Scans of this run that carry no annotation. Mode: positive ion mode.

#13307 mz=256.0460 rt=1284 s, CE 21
125.1072; 13 | 194.0092; 68 |
256.0460; 100

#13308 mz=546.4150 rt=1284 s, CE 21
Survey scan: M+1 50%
107.0980; 34 | 156.1381; 100 |
202.0665; 63 | 336.0972; 28

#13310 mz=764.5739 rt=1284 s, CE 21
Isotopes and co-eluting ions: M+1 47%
102.1276; 100 | 764.5740; 37

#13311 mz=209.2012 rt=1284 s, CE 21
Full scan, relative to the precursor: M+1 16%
149.0232; 4 | 167.0336; 1 |
209.2010; 100

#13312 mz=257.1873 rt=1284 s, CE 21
56.9327; 1 | 65.8885; 1 |
195.0130; 3 | 196.0056; 1 |
216.9473; 1 | 243.8835; 1 |
257.1875; 100

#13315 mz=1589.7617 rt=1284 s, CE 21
155.0997; 72 | 155.3411; 83 |
185.6438; 81 | 829.1640; 88 |
886.4541; 100 | 1321.0453; 94

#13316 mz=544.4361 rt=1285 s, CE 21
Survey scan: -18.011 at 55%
135.0700; 100 | 150.8151; 89 |
158.9637; 92 | 167.9933; 91 |
486.0098; 95

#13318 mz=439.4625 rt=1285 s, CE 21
53.5012; 91 | 65.6458; 91 |
80.2445; 85 | 87.1493; 89 |
91.8444; 89 | 108.2294; 85 |
179.4323; 84 | 249.7796; 85 |
280.6967; 100 | 338.5287; 86

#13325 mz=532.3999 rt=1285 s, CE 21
66.0521; 22 | 117.0146; 23 |
142.1227; 100 | 150.8176; 20 |
159.8350; 22 | 344.1059; 22 |
523.3399; 28

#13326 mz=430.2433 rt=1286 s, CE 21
60.0810; 19 | 63.0433; 7 |
98.9840; 7 | 110.0725; 9 |
158.9641; 100 | 201.0697; 7 |
280.2514; 8 | 430.2429; 71

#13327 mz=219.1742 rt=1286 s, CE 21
64.9426; 2 | 76.9822; 3 |
198.1624; 2 | 219.1742; 100

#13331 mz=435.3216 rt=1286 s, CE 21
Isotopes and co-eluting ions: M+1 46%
95.9656; 21 | 98.9841; 27 |
147.9599; 21 | 181.8332; 22 |
303.8458; 24 | 435.3245; 100

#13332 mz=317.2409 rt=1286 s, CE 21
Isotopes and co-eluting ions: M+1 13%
55.9717; 12 | 102.1277; 100 |
202.0403; 10

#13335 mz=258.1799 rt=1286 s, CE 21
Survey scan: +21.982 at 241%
99.9466; 3 | 196.0054; 7 |
255.9792; 3 | 258.1788; 100

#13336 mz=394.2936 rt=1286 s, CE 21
59.0477; 42 | 75.0691; 37 |
124.8774; 39 | 209.1169; 100 |
343.0613; 40

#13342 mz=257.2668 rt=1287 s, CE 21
88.0757; 1 | 119.8360; 1 |
194.0093; 2 | 195.0127; 3 |
197.0888; 1 | 226.0217; 1 |
257.2668; 100

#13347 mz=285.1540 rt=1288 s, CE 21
80.9479; 6 | 92.8768; 7 |
116.9662; 36 | 159.0131; 47 |
183.1471; 6 | 201.0598; 44 |
220.9258; 7 | 241.0915; 13 |
243.1069; 70 | 285.1538; 100

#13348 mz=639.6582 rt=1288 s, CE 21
69.9236; 12 | 72.9482; 14 |
78.0634; 13 | 102.1277; 100 |
103.1311; 16 | 158.0626; 12 |
293.8303; 15 | 442.9028; 15 |
473.0416; 15 | 639.6584; 30

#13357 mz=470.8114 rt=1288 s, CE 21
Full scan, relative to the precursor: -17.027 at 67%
90.8923; 68 | 102.1277; 100 |
156.1862; 60 | 170.0681; 67 |
239.2315; 74 | 276.9835; 71 |
307.3529; 60 | 319.0559; 69 |
377.0911; 69 | 377.3396; 65

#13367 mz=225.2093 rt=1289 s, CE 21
88.1121; 14 | 100.1121; 100 |
102.1277; 75

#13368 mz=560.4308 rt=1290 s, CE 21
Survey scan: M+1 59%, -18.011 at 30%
170.1538; 100 | 174.9600; 37 |
283.0927; 33 | 459.4091; 34

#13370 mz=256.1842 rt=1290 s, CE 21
125.1074; 1 | 157.0793; 1 |
194.0094; 3 | 256.1841; 100

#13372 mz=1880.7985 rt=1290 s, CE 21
164.9590; 71 | 172.6882; 76 |
212.1378; 77 | 227.3225; 76 |
268.4726; 88 | 625.1417; 100 |
1007.4772; 84 | 1228.9297; 92

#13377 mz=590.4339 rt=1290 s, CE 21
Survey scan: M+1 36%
85.9423; 14 | 102.1277; 100 |
204.1359; 14 | 291.8797; 15 |
330.8447; 24 | 341.1365; 16 |
371.1950; 15 | 385.8311; 16 |
584.8701; 15 | 590.4297; 32

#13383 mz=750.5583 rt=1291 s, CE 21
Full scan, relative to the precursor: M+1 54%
88.1121; 100 | 750.5584; 59

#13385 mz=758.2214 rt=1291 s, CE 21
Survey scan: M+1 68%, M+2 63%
149.0449; 8 | 221.0844; 6 |
281.0514; 11 | 299.0615; 36 |
355.0701; 14 | 359.0280; 11 |
415.0369; 16 | 429.0880; 10 |
503.1078; 13 | 758.2217; 100

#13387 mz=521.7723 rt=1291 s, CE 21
103.8475; 16 | 330.8439; 100 |
403.1874; 16 | 521.7711; 59

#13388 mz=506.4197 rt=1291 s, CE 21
55.0362; 63 | 102.1275; 100 |
116.1070; 84 | 128.8977; 45 |
145.0986; 57 | 179.0867; 53 |
371.1585; 79 | 451.3779; 59 |
497.8437; 48

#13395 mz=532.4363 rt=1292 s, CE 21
68.1593; 32 | 68.7938; 30 |
70.3061; 32 | 77.8273; 30 |
83.5627; 34 | 96.4096; 32 |
98.2029; 32 | 104.2151; 34 |
142.1225; 100 | 211.1529; 30

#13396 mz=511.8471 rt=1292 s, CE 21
89.0598; 100 | 133.0862; 85 |
145.1532; 48 | 168.0676; 52 |
175.8916; 52 | 183.1810; 50 |
432.8409; 47 | 468.1026; 51

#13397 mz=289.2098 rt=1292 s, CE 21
69.8793; 16 | 71.9159; 13 |
81.0722; 12 | 88.1120; 100

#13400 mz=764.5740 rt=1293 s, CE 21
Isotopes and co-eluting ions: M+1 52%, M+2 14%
102.1277; 100 | 764.5740; 38

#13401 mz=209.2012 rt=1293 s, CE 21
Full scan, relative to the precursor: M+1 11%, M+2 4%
149.0233; 4 | 209.2010; 100

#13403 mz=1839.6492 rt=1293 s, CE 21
290.6494; 78 | 328.1503; 75 |
425.7823; 75 | 460.0578; 100 |
610.4382; 76 | 1132.0488; 89 |
1311.4655; 82 | 1336.7333; 84 |
1349.9695; 84 | 1397.0463; 84

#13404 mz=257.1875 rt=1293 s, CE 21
54.0329; 1 | 67.9978; 1 |
101.0519; 1 | 130.9821; 1 |
195.0128; 1 | 196.0057; 1 |
257.1875; 100

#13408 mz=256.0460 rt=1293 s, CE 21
125.1073; 8 | 194.0092; 58 |
256.0461; 100

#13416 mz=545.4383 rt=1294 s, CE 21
71.1689; 27 | 76.3534; 32 |
88.1121; 32 | 137.3212; 29 |
156.1384; 100 | 188.4672; 29 |
242.5648; 28 | 345.6544; 30

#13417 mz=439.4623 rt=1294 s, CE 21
85.9329; 72 | 101.9768; 100 |
102.1278; 99 | 198.0655; 69 |
266.2599; 82 | 330.6997; 67

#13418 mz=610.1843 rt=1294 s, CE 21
66.0170; 8 | 105.0908; 9 |
281.0514; 12 | 285.0095; 10 |
299.0610; 14 | 355.0691; 82 |
537.5352; 11 | 563.1917; 11 |
610.1856; 100

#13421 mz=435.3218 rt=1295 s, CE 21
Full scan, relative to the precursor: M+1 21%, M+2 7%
50.5042; 34 | 50.6296; 37 |
56.2147; 33 | 73.7617; 39 |
125.6382; 37 | 148.0602; 38 |
165.5595; 37 | 267.4284; 40 |
395.9046; 41 | 435.3254; 100

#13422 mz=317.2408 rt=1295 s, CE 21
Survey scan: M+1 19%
69.0039; 8 | 85.0892; 8 |
102.1277; 100 | 126.8277; 9 |
218.2724; 7 | 225.1433; 9 |
236.1252; 10

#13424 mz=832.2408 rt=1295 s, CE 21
170.1541; 8 | 170.1910; 10 |
221.0847; 18 | 239.0953; 12 |
281.0514; 7 | 299.0610; 16 |
355.0700; 53 | 359.0309; 8 |
415.0374; 15 | 832.2399; 100

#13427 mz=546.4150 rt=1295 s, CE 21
57.9747; 49 | 109.9726; 42 |
156.1383; 100 | 208.9371; 50 |
265.8392; 47 | 353.9103; 47 |
387.3181; 43

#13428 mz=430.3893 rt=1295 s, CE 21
60.0809; 20 | 64.9774; 10 |
98.9846; 7 | 134.8821; 6 |
158.9640; 100 | 232.1873; 5 |
427.1838; 6 | 430.3883; 13

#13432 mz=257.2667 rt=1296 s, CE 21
71.0182; 1 | 81.9124; 1 |
151.0423; 1 | 194.0103; 1 |
195.0129; 3 | 196.0055; 2 |
215.0765; 1 | 248.0273; 1 |
257.2670; 100

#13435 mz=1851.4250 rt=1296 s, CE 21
717.3398; 87 | 798.3908; 100 |
1620.8259; 93

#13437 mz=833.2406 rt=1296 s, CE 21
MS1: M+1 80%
103.0454; 8 | 170.1906; 15 |
281.0511; 7 | 299.0622; 13 |
341.2076; 8 | 355.0703; 42 |
356.0699; 17 | 415.0389; 8 |
562.1347; 8 | 833.2392; 100

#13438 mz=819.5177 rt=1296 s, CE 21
88.7571; 62 | 91.0737; 64 |
123.2822; 58 | 156.1750; 100 |
169.7562; 59 | 170.3268; 56 |
175.7263; 70 | 266.5512; 67 |
277.5812; 62

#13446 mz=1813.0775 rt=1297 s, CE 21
159.3265; 79 | 207.5938; 75 |
245.8880; 80 | 274.5055; 78 |
390.3497; 76 | 829.4260; 86 |
852.7324; 93 | 1121.0540; 100 |
1511.0813; 93 | 1717.1434; 94

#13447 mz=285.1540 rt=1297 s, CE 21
51.9308; 6 | 86.8724; 7 |
116.9662; 45 | 159.0131; 53 |
201.0599; 47 | 241.0911; 29 |
243.1069; 83 | 265.2037; 6 |
285.1537; 100

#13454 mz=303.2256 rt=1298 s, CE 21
102.1276; 100 | 121.9345; 8 |
150.8974; 9 | 229.8312; 8 |
258.0990; 9 | 278.7410; 9 |
279.8394; 10 | 288.7475; 8

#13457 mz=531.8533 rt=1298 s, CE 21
131.8522; 27 | 136.0795; 27 |
142.1226; 100 | 187.1071; 28 |
334.8780; 32

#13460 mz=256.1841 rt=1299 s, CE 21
125.1071; 1 | 194.0092; 4 |
256.1840; 100

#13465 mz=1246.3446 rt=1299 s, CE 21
130.1275; 76 | 191.9724; 71 |
342.9547; 76 | 406.3766; 84 |
613.3819; 80 | 625.5146; 75 |
744.0880; 72 | 850.6894; 74 |
1182.2732; 81 | 1184.8076; 100

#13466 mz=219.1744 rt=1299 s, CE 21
64.0791; 2 | 109.0939; 2 |
128.8922; 2 | 208.0787; 2 |
219.1743; 100

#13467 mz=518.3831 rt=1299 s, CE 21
128.1070; 100 | 288.0997; 23 |
331.4041; 22 | 368.9399; 27

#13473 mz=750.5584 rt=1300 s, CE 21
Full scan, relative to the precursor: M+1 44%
88.1120; 100 | 750.5580; 57

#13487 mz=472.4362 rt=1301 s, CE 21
58.9034; 36 | 64.8945; 35 |
91.8774; 34 | 102.1277; 100 |
117.8702; 33 | 160.9996; 32 |
188.1566; 37

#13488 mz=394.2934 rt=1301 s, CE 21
57.0700; 52 | 149.0236; 73 |
151.0277; 45 | 166.9132; 57 |
209.1172; 100 | 217.0428; 50

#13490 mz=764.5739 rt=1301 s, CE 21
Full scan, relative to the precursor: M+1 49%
102.1276; 100 | 764.5740; 37

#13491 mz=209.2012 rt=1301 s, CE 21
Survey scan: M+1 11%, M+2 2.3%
149.0233; 4 | 167.0338; 1 |
209.2010; 100

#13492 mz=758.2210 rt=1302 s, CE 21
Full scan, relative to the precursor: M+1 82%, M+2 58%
149.0451; 6 | 281.0518; 16 |
299.0616; 27 | 341.0181; 11 |
355.0697; 13 | 359.0284; 14 |
415.0366; 11 | 429.0905; 15 |
503.1062; 16 | 758.2218; 100

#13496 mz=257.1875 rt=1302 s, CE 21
65.9749; 1 | 66.0451; 1 |
71.9772; 1 | 77.0153; 1 |
86.0884; 1 | 157.0626; 1 |
180.0789; 1 | 195.0126; 3 |
196.0043; 1 | 257.1875; 100

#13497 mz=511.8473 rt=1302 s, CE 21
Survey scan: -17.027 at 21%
117.0359; 56 | 202.0897; 92 |
327.2007; 100 | 344.3342; 61 |
403.8547; 68 | 406.7928; 80 |
439.2587; 57 | 445.2533; 66 |
469.8029; 63 | 483.4334; 58

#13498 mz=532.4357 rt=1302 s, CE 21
60.4534; 19 | 64.2258; 20 |
101.5902; 18 | 107.7006; 19 |
134.4143; 21 | 142.1226; 100 |
182.0893; 23 | 255.5859; 20 |
279.6645; 21 | 295.0907; 19

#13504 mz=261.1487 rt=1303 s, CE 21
233.7649; 100

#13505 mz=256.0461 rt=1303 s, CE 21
88.0757; 7 | 125.1074; 8 |
194.0093; 54 | 256.0461; 100

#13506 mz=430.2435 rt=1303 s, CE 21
60.0809; 35 | 64.9774; 12 |
69.9646; 7 | 148.0702; 8 |
158.9639; 100 | 302.7294; 10 |
400.4687; 8 | 430.2421; 79

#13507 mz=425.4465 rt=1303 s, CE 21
74.9112; 29 | 244.0500; 32 |
365.7899; 100 | 383.8022; 65

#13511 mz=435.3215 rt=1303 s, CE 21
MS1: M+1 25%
68.0134; 25 | 98.9841; 28 |
165.1948; 26 | 170.1641; 25 |
224.8848; 24 | 374.3623; 25 |
435.3246; 100

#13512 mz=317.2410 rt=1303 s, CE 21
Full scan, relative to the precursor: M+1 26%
58.2324; 8 | 65.7007; 8 |
86.4287; 10 | 89.4698; 8 |
102.1276; 100 | 179.3402; 7

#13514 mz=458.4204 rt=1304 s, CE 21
88.1122; 98 | 139.0924; 90 |
176.1690; 75 | 342.9004; 95 |
371.7718; 88 | 382.3680; 82 |
447.3133; 100

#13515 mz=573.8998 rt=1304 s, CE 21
63.0556; 75 | 77.0478; 78 |
90.0401; 86 | 102.1278; 88 |
218.2498; 100 | 484.8784; 76 |
530.6251; 89

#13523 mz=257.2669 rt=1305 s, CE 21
91.0599; 1 | 145.1009; 1 |
166.1735; 1 | 173.1757; 1 |
195.0129; 2 | 196.0048; 2 |
257.2669; 100

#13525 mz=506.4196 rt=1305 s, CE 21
109.0957; 67 | 116.1072; 100 |
132.1556; 88 | 161.9755; 82 |
210.8397; 74 | 276.2976; 74 |
477.9407; 77

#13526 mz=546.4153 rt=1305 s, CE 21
156.1383; 100 | 265.8003; 56 |
286.2119; 54 | 426.9644; 60 |
479.3224; 61 | 494.8472; 61

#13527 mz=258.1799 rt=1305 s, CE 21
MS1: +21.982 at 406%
116.1019; 3 | 117.1456; 3 |
196.0047; 5 | 246.1168; 3 |
258.1786; 100

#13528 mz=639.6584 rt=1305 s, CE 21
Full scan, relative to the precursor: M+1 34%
80.9264; 12 | 102.1277; 100 |
102.9695; 12 | 103.1311; 23 |
248.3148; 12 | 358.9777; 14 |
531.5819; 13

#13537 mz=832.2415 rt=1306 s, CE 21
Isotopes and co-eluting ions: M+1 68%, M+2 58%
170.1907; 6 | 202.0896; 7 |
221.0835; 6 | 225.0435; 6 |
281.0505; 13 | 299.0618; 17 |
346.2883; 6 | 355.0701; 49 |
415.0360; 10 | 832.2388; 100

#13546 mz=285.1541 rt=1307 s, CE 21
61.9696; 7 | 116.9662; 34 |
159.0132; 51 | 199.0449; 9 |
201.0601; 50 | 241.0915; 25 |
243.1068; 84 | 251.1705; 7 |
282.1856; 7 | 285.1539; 100

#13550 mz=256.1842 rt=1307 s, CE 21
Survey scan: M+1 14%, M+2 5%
125.1072; 1 | 194.0093; 4 |
256.1840; 100

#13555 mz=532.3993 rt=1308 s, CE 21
92.9208; 37 | 137.9452; 40 |
142.1228; 100 | 158.9637; 37 |
221.9502; 33

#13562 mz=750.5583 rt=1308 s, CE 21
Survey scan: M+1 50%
88.1121; 100 | 750.5583; 52

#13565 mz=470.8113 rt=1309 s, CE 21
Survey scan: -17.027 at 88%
59.8934; 49 | 112.0431; 51 |
199.0197; 49 | 345.8877; 57 |
358.4215; 50 | 363.7895; 100 |
406.2664; 50 | 408.7868; 62 |
470.8111; 76

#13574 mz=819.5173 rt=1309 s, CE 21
99.9434; 83 | 107.8823; 76 |
156.1748; 100 | 192.1725; 79 |
210.7828; 92 | 210.9046; 83 |
272.2457; 74 | 357.1696; 79

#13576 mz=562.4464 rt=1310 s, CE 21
63.0428; 26 | 74.0964; 34 |
88.1121; 100 | 158.0375; 27 |
202.9849; 25 | 455.2408; 27 |
557.7653; 27

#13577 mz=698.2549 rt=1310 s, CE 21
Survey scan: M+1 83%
74.0966; 23 | 221.0847; 44 |
239.0951; 39 | 295.1031; 32 |
369.1213; 27 | 421.2730; 23 |
610.5377; 22 | 688.6116; 26 |
696.1286; 21 | 698.2542; 100

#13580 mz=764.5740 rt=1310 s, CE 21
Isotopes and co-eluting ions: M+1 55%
102.1277; 100 | 764.5742; 34

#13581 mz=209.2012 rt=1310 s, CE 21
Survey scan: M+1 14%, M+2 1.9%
149.0233; 2 | 209.2011; 100

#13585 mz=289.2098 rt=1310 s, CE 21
88.1120; 100 | 119.1551; 14 |
121.8851; 12 | 152.8355; 11 |
158.9650; 12 | 200.8393; 11

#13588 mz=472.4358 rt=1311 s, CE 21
61.9912; 74 | 92.9204; 94 |
102.1278; 84 | 161.1795; 96 |
266.8784; 97 | 393.7572; 100

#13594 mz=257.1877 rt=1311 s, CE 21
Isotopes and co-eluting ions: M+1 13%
52.9976; 1 | 67.0048; 1 |
155.0780; 1 | 195.0127; 1 |
257.1876; 100

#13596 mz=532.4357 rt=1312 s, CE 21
73.0283; 38 | 74.9099; 41 |
78.9980; 40 | 142.1223; 100 |
322.8552; 37 | 383.6848; 37 |
385.9681; 40 | 399.2012; 36 |
435.7161; 38

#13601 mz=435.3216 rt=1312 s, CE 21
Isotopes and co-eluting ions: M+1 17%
56.5460; 32 | 61.1571; 34 |
64.3265; 35 | 96.2465; 33 |
111.1938; 36 | 113.3294; 33 |
151.2099; 32 | 205.3443; 32 |
356.7042; 35 | 435.3246; 100

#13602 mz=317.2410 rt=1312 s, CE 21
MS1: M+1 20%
62.9756; 13 | 102.1277; 100 |
236.1819; 13

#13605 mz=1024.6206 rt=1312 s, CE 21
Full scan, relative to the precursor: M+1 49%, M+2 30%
133.0859; 12 | 149.1188; 6 |
239.2342; 6 | 328.3075; 6 |
353.8452; 6 | 396.2593; 6 |
676.6352; 6 | 1024.6206; 100

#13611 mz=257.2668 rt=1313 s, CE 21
51.9514; 2 | 86.1114; 2 |
103.8615; 2 | 195.0124; 4 |
196.0053; 2 | 218.1352; 1 |
257.2668; 100

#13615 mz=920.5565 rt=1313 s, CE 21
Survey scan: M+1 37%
105.0702; 14 | 121.0649; 10 |
133.0861; 19 | 269.1539; 6 |
325.3274; 6 | 341.1617; 5 |
463.1674; 6 | 499.4926; 6 |
913.2074; 6 | 920.5576; 100

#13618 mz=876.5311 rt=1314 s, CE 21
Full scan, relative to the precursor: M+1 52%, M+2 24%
99.0929; 9 | 100.8846; 10 |
105.0698; 13 | 133.0860; 15 |
160.1674; 11 | 214.2164; 24 |
669.1837; 12 | 876.5324; 100

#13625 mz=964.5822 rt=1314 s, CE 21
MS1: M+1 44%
105.0700; 16 | 131.0700; 8 |
133.0859; 16 | 152.0478; 7 |
221.9239; 9 | 258.1052; 6 |
470.8792; 8 | 480.4375; 8 |
528.4012; 8 | 964.5834; 100

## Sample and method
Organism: Homo sapiens; human cytomegalovirus
MS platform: Thermo Orbitrap Exploris 240
Preparation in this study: Cells scraped in cold 50% methanol, two chloroform extractions, dried under nitrogen, resuspended in chloroform:methanol:isopropanol 1:1:1. Reversed-phase Kinetex C18 LC, Orbitrap Exploris 240, positive mode.
Sample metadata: method: positive mode, reversed phase C18; material: cultured primary fibroblast cells; time: 72 hours post infection; strain: primary human foreskin fibroblasts (HFF); treatment: HCMV infection with vehicle (water)
Project: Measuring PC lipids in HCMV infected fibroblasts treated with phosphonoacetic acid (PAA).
